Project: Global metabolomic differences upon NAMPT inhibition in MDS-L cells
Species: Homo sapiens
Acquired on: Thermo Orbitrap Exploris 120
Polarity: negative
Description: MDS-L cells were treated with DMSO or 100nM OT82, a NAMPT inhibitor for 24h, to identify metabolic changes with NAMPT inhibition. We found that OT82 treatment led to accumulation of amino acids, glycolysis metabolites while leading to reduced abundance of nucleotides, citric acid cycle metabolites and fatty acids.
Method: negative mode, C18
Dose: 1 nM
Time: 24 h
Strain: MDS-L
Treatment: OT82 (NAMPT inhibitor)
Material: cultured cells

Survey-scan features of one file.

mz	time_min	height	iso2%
147.959	2.38	2.4e5	-
95.952	2.38	5.9e4	-
819.518	2.39	2.9e5	-
114.936	2.39	2.0e5	-
223.170	2.39	6.8e4	-
158.911	2.39	3.9e4	-
679.025	2.39	5.4e4	-
156.997	2.39	4.6e4	-
110.976	2.40	1.1e5	-
645.993	2.40	9.0e4	-
654.980	2.40	5.9e4	-
155.071	2.40	5.3e4	-
301.166	2.40	3.3e4	-
127.897	2.40	1.7e5	-
311.259	2.40	9.7e4	-
295.228	2.40	7.4e4	-
114.020	2.40	6.3e4	-
145.027	2.40	4.5e4	-
623.215	2.40	4.2e4	-
913.580	2.40	3.5e4	-
326.188	2.41	2.5e5	-
615.360	2.41	1.1e5	-
241.072	2.41	1.1e5	-
711.479	2.41	7.3e4	-
343.177	2.41	6.2e4	-
289.129	2.41	6.1e4	-
445.247	2.41	5.2e4	-
393.313	2.41	5.1e4	-
331.140	2.41	4.6e4	-
113.061	2.41	4.2e4	-
671.297	2.41	4.1e4	-
487.268	2.41	3.7e4	-
249.078	2.41	3.6e4	-
136.893	2.41	3.5e4	-
424.273	2.41	2.9e4	-
283.228	2.41	1.1e5	-
678.552	2.41	5.4e4	-
447.236	2.41	4.0e4	-
589.469	2.41	3.5e4	-
155.035	2.41	3.3e4	-
117.020	2.41	3.1e4	-
273.134	2.42	7.3e4	-
327.254	2.42	5.6e4	-
442.266	2.42	5.2e4	-
301.129	2.42	4.6e4	-
137.024	2.42	3.8e4	-
513.355	2.42	3.8e4	-
130.931	2.42	3.6e4	-
112.999	2.42	3.2e4	-
250.145	2.42	3.4e5	-
103.040	2.42	2.7e5	-
541.466	2.42	2.0e5	-
613.560	2.42	1.4e5	-
429.213	2.42	1.0e5	-
265.181	2.42	8.7e4	-
227.093	2.42	8.7e4	-
174.049	2.42	8.4e4	-
551.362	2.42	8.2e4	-
586.532	2.42	7.8e4	-
845.534	2.42	6.9e4	-
367.285	2.42	6.7e4	-
491.191	2.42	5.4e4	-
399.252	2.42	5.3e4	-
157.872	2.42	5.0e4	-
126.905	2.42	4.9e4	-
243.160	2.42	4.1e4	-
691.537	2.42	4.0e4	-
285.134	2.42	3.2e4	-
512.290	2.42	2.8e4	-
525.201	2.42	3.7e5	-
533.352	2.42	3.6e5	-
293.174	2.42	5.6e4	-
311.981	2.42	5.3e4	-
472.267	2.42	5.2e4	-
206.960	2.42	4.8e4	-
510.263	2.42	4.8e4	-
301.093	2.42	4.0e4	-
73.030	2.42	3.9e4	-
545.264	2.42	3.5e4	-
581.372	2.42	3.5e4	-
116.972	2.43	1.6e5	-
569.283	2.43	3.8e4	-
817.579	2.43	3.7e4	-
612.386	2.43	6.7e4	-
299.223	2.43	4.8e4	-
239.093	2.43	4.2e4	-
701.539	2.43	3.3e4	-
435.261	2.44	5.0e4	-
185.044	2.44	4.2e4	-
580.339	2.44	2.8e5	-
543.482	2.44	1.3e5	-
69.009	2.44	4.4e4	-
865.572	2.44	4.1e4	-
180.957	2.44	4.0e4	-
213.186	2.45	3.7e5	-
83.025	2.45	2.2e5	-
607.443	2.45	1.5e5	-
281.173	2.45	1.4e5	-
611.329	2.45	1.2e5	-
249.186	2.45	4.8e4	-
